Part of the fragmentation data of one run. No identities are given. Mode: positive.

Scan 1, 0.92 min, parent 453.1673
m/z	89.0586	99.0414	133.0839	199.0939	219.0953	302.6701	318.7884	324.3031	415.2206	453.1741
rel_int	0.33	0.25	0.25	0.15	0.27	0.07	0.30	0.40	0.32	1.00

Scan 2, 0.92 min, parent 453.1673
m/z	145.0165	193.0999	196.9765	243.0622	249.0402	273.0755	311.1496	313.1266	338.1737	370.1447
rel_int	0.94	0.54	0.38	1.00	0.33	0.21	0.43	0.84	0.66	0.24

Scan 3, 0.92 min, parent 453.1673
m/z	51.9402	175.0178	175.0612	219.0046	229.0631	283.9786
rel_int	0.58	1.00	0.03	0.04	0.12	0.14

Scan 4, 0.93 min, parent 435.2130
m/z	55.0567	106.0855	124.9890	127.0521	205.9927	230.0585	233.1049	248.0875
rel_int	0.72	0.81	0.33	0.58	0.04	0.67	1.00	0.29

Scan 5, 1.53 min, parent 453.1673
m/z	105.0678	119.0810	123.1187	134.1030	184.0715	185.0007	209.0826	278.8315	288.8472	299.2645
rel_int	0.51	0.26	0.45	0.57	0.57	1.00	0.34	0.64	0.28	0.34

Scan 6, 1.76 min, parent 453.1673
m/z	85.1024	133.0836	164.0806	282.2000	283.1717	394.1274	409.1829	435.1179	438.7650	453.1685
rel_int	0.07	0.29	0.19	0.18	0.09	0.22	0.13	0.06	0.07	1.00

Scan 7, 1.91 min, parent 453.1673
m/z	59.0489	133.0835	313.2621	319.0043	357.1100	368.1424	373.1797	395.2181	408.7897	453.1688
rel_int	0.42	0.43	0.11	0.57	0.15	0.30	0.35	0.36	0.33	1.00

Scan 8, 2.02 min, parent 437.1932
m/z	84.0803	85.1001	108.0848	113.0202	209.1326	278.8311	304.1278	327.9003	333.0052	437.1930
rel_int	0.56	0.66	0.29	0.04	0.25	0.36	0.17	0.17	0.16	1.00

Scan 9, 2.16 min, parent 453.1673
m/z	115.0743	267.1261	297.1146	341.8510	371.1138	395.1693	401.3000	419.1779	437.2305	453.1651
rel_int	0.09	0.13	0.06	0.07	0.05	0.10	0.15	0.09	0.06	1.00

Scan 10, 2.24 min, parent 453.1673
m/z	133.0840	199.1333	242.0202	335.1638	392.8308	414.7947	421.1343	436.0541	453.1663
rel_int	0.08	0.10	0.16	0.20	0.07	0.13	0.12	0.06	1.00

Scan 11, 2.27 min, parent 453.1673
m/z	160.0374	185.0961	185.1380	193.1013	198.1320	199.1433	212.2350	255.8253	267.0341	279.8352
rel_int	0.59	1.00	0.04	0.66	0.46	0.47	0.31	0.05	0.33	0.41

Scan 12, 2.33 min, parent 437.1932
m/z	71.0869	84.0802	95.0869	180.9816	222.9936	227.1833	251.0628	303.1174
rel_int	1.00	0.50	0.23	0.05	0.07	0.18	0.29	0.46

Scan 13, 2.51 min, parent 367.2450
m/z	100.0747	147.0898	167.0650	171.8626	185.0414	191.8457	199.1115	236.8694	252.1207	350.8858
rel_int	1.00	0.38	0.41	0.91	0.78	0.34	0.49	0.22	0.36	0.14

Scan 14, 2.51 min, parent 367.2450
m/z	60.9581	88.9786	93.0706	112.9168	124.0943	133.0634	204.1117	212.8331	231.8361	248.8427
rel_int	0.32	0.65	0.58	0.83	0.53	1.00	0.42	0.14	0.65	0.58

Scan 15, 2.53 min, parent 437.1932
m/z	72.9865	73.0297	84.0430	97.0741	138.0105	162.0141	214.0965	239.0325	257.8342	278.8542
rel_int	1.00	0.75	0.68	0.31	0.35	0.62	0.84	0.72	0.60	0.56

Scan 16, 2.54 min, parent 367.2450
m/z	122.0938	196.0759	226.0912	229.8058	271.1691	275.1996	319.2072	335.1600	352.1570	367.2448
rel_int	0.11	0.17	0.06	0.18	0.15	0.07	0.08	0.11	0.12	1.00

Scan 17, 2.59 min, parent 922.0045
m/z	238.9513	321.9246	339.9400	339.9904	492.2982	677.9802	683.6384	827.5074	922.0083
rel_int	0.17	0.09	0.16	0.01	0.05	0.04	0.04	0.02	1.00

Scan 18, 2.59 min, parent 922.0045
m/z	91.0276	149.9470	385.1441	453.9460	543.9655	545.9683	667.2381	677.9715	789.9916	922.0092
rel_int	0.18	0.25	0.35	0.20	0.37	0.23	0.13	0.57	0.32	1.00

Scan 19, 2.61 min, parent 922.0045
m/z	192.1306	214.0713	453.9446	594.4513	756.9953	843.4897	854.4840	875.6188	922.0067
rel_int	0.11	0.12	0.07	0.01	0.03	0.06	0.03	0.04	1.00

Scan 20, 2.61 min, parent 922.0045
m/z	89.0592	106.9673	237.9416	263.1409	405.0817	789.5302	789.9957	811.9896	922.0072
rel_int	0.10	0.05	0.01	0.05	0.07	0.02	0.05	0.05	1.00

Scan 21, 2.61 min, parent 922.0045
m/z	97.0212	135.9731	229.9214	249.0003	321.9376	563.9538	655.9677	675.4596	789.9802	922.0068
rel_int	0.26	0.20	0.38	0.33	0.22	0.35	0.13	0.17	0.75	1.00

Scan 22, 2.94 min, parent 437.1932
m/z	140.1415	141.1445	143.1517	184.0727	200.0807	300.2917	301.1125	313.1793	366.3366	437.1925
rel_int	0.03	0.04	0.04	0.08	0.03	0.04	0.09	0.03	0.04	1.00

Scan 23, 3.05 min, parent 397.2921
m/z	55.0546	55.9347	57.0687	79.0551	91.0575	327.1393
rel_int	1.00	0.14	0.33	0.36	0.35	0.10

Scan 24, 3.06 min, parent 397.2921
m/z	103.0389	133.0846	195.1037	235.1103	263.7787	336.0580	337.1464	351.1597	359.1615	397.2903
rel_int	0.04	0.21	0.05	0.05	0.06	0.07	0.05	0.05	0.10	1.00

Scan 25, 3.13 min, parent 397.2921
m/z	59.0490	74.0317	91.0539	98.9820	123.9703	146.9901	167.0634	219.8583
rel_int	0.37	1.00	0.04	0.56	0.72	0.54	0.14	0.72

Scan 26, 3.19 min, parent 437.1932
m/z	107.0470	107.0840	121.0986	155.0105	214.8539	252.1150	258.8242	287.0841	375.1883
rel_int	0.79	1.00	0.13	0.27	0.07	0.28	0.50	0.66	0.40

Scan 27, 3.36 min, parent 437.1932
m/z	90.9748	179.1045	184.0707	237.1057	335.1573	352.2155	396.2129	420.3266	421.2271	437.1942
rel_int	0.04	0.04	0.03	0.02	0.04	0.04	0.02	0.04	0.02	1.00

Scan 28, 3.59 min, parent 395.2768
m/z	107.0852	125.9944	194.0783	246.9241	309.1684	354.1545	355.0842	378.3709	379.1768	395.2765
rel_int	0.02	0.02	0.02	0.01	0.02	0.01	0.02	0.02	0.01	1.00

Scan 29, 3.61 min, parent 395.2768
m/z	280.1393	287.8633	308.0919	309.2782	334.7886	355.1602	357.1711	368.1888	377.2638	395.2756
rel_int	0.01	0.01	0.01	0.03	0.01	0.01	0.02	0.02	0.03	1.00

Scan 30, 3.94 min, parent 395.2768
m/z	54.9936	79.0531	91.0561	91.0870	131.0144	167.0635	169.0434	198.1346	225.1254	232.8548
rel_int	0.10	0.85	0.86	0.05	0.12	0.50	0.58	1.00	0.47	0.18

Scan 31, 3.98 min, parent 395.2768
m/z	55.0554	84.9110	118.0631	118.1040	183.0922	194.8778
rel_int	0.70	0.72	1.00	0.03	0.68	0.64

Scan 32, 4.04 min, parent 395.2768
m/z	89.0588	90.9613	119.0870	140.1416	295.2448	298.2295	299.2371	337.2287	339.1904	395.2781
rel_int	0.03	0.06	0.03	0.05	0.06	0.04	0.04	0.04	0.03	1.00

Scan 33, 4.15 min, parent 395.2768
m/z	57.0685	58.0723	111.0414	111.0781	119.0858	193.1424	260.7958	265.1920
rel_int	0.58	0.05	0.21	0.21	1.00	0.21	0.11	0.57

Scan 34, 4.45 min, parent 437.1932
m/z	58.0654	72.0789	133.0832	184.0750	185.0765	228.2028	252.0954	303.1166	419.2897	437.1930
rel_int	0.06	0.12	0.08	0.06	0.04	0.06	0.06	0.07	0.05	1.00

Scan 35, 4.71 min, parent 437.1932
m/z	55.9350	58.0660	70.0729	71.0837	84.0825	149.1064	162.9973	167.0818	221.0967	352.1263
rel_int	0.49	1.00	0.38	0.26	0.21	0.15	0.43	0.46	0.32	0.16

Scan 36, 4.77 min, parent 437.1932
m/z	133.0835	137.0325	184.0709	223.1490	294.0813	303.1226	398.1599	399.1732	423.0602	437.1937
rel_int	0.05	0.03	0.07	0.05	0.04	0.09	0.06	0.06	0.03	1.00

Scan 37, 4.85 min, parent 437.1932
m/z	57.0686	89.0575	124.0814	133.0876	183.0735	184.0710	239.1480	331.1847	353.1491	437.1935
rel_int	0.05	0.06	0.09	0.13	0.08	0.06	0.12	0.07	0.09	1.00

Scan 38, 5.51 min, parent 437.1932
m/z	55.0542	86.9546	99.0060	107.0502	225.1464	226.1797	262.8392	263.9315	308.0860	347.7187
rel_int	0.54	1.00	0.33	0.79	0.92	0.40	0.41	0.30	0.62	0.36

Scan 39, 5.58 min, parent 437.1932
m/z	71.0844	90.0620	119.0847	120.0893	124.0805	129.9865	184.0733	354.1222	366.1561	437.1928
rel_int	0.05	0.05	0.05	0.06	0.06	0.05	0.07	0.05	0.05	1.00

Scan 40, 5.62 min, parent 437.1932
m/z	121.0275	122.0718	159.1146	218.0446	225.1622	229.0315	278.7905	303.1215	313.2494	437.1888
rel_int	1.00	0.52	0.33	0.31	0.51	0.58	0.55	0.80	0.49	0.59

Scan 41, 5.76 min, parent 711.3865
m/z	141.1386	177.1109	373.2325	403.3216	485.0205	711.3855
rel_int	0.01	0.02	0.01	0.01	0.01	1.00

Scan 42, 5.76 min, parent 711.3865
m/z	75.0455	89.0599	135.0456	177.1127	184.0736	277.2489	459.3014	610.3316	701.3878	711.3856
rel_int	0.51	0.86	1.00	0.53	0.67	0.56	0.45	0.53	0.55	0.73

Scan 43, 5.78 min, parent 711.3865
m/z	118.0518	147.0659	184.0722	494.3980	663.4048	711.3856
rel_int	0.01	0.01	0.01	0.01	0.02	1.00

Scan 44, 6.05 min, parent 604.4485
m/z	95.0847	107.0832	108.0200	109.0044	126.0316	177.1275	178.0618	187.1481	189.1611	604.4496
rel_int	0.06	0.06	0.11	0.12	1.00	0.10	0.09	0.06	0.05	0.13

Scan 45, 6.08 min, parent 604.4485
m/z	95.0854	108.0219	109.0046	126.0316	149.1324	177.1270	178.0634	192.0759	217.1939	604.4479
rel_int	0.04	0.09	0.14	1.00	0.05	0.07	0.03	0.04	0.06	0.30

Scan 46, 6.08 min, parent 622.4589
m/z	80.9746	97.0042	109.0044	126.0318	131.0702	177.1092	559.3354	604.4485	605.4518	606.4542
rel_int	0.05	0.05	0.07	0.11	0.05	0.06	0.04	1.00	0.65	0.16

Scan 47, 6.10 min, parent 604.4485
m/z	95.0859	108.0202	109.0045	119.0842	126.0316	127.0346	135.1150	138.0304	178.0618	604.4492
rel_int	0.07	0.07	0.08	0.04	1.00	0.06	0.05	0.04	0.11	0.16

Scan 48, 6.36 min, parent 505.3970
m/z	71.0865	97.1020	113.0579	240.2312	241.2355	266.1722	333.1507	459.3677	461.7681	505.3977
rel_int	0.11	0.05	0.15	1.00	0.06	0.21	0.04	0.04	0.11	0.98

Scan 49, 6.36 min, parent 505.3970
m/z	57.0323	72.0447	168.1380	199.1095	240.2321	240.8388	241.2344	267.1766	268.1769	278.1649
rel_int	0.05	0.45	0.07	0.05	1.00	0.05	0.21	0.07	0.06	0.05

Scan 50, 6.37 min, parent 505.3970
m/z	58.0646	60.0564	72.0440	73.0634	212.9048	240.2314	241.2336	242.2368	266.1751	505.3934
rel_int	0.05	0.05	0.22	0.03	0.04	1.00	0.16	0.03	0.08	0.06

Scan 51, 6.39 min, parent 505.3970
m/z	57.0700	67.0528	72.0447	85.1024	89.0581	240.2314	241.2370	266.1711	441.2944	487.4984
rel_int	0.04	0.06	0.10	0.04	0.03	1.00	0.20	0.10	0.03	0.04

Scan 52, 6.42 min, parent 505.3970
m/z	58.0665	72.0452	84.0780	89.0592	240.2318	241.2338	266.1713	268.1720	277.1877	429.1676
rel_int	0.06	0.07	0.04	0.05	1.00	0.33	0.25	0.07	0.05	0.07

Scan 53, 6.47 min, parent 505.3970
m/z	89.0578	134.0897	152.0764	221.0556	240.2332	241.2341	266.1704	301.1425	473.8325	505.3980
rel_int	0.07	0.08	0.04	0.05	0.61	0.15	0.13	0.06	0.05	1.00

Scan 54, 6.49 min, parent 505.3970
m/z	72.0447	117.0876	133.0869	177.1153	184.0739	240.2311	241.2332	415.2948	426.7295	505.3958
rel_int	0.06	0.04	0.08	0.04	0.06	0.47	0.07	0.04	0.04	1.00

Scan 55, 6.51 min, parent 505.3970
m/z	57.0686	89.0589	104.0424	184.0748	223.1540	240.2314	241.2395	242.2357	266.1737	505.3971
rel_int	0.05	0.06	0.05	0.05	0.05	0.48	0.09	0.08	0.14	1.00

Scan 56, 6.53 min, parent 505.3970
m/z	104.0405	240.2329	241.2338	242.2372	266.1704	267.2677	280.1676	401.9798	480.2476	505.3972
rel_int	0.03	0.55	0.03	0.05	0.06	0.03	0.02	0.02	0.05	1.00

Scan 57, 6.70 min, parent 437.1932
m/z	71.0485	86.0976	124.1156	126.0760	135.0794	158.1743	176.1460	361.9732	399.1701	437.1906
rel_int	0.21	1.00	0.28	0.61	0.32	0.40	0.33	0.20	0.44	0.39

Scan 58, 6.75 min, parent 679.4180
m/z	557.3834	679.4184
rel_int	0.01	1.00

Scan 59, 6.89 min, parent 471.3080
m/z	60.0549	69.0686	98.9751	112.9899	118.0438	121.0986	145.0906	191.0526	239.1815	328.8381
rel_int	0.94	1.00	0.59	0.42	0.57	0.48	0.78	0.94	0.42	0.34

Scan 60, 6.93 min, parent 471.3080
m/z	59.0595	121.0640	228.2016	411.1322	418.2163	419.3747	440.3181	471.3085
rel_int	0.06	0.62	0.10	0.16	0.62	0.12	0.05	1.00

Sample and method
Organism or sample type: Tunicata
Mass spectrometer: 6545 Q-TOF LC/MS
Preparation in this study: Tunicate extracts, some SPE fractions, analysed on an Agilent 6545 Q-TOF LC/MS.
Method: Agilent 6545 Q-TOF LC/MS
Material: tunicate
Study: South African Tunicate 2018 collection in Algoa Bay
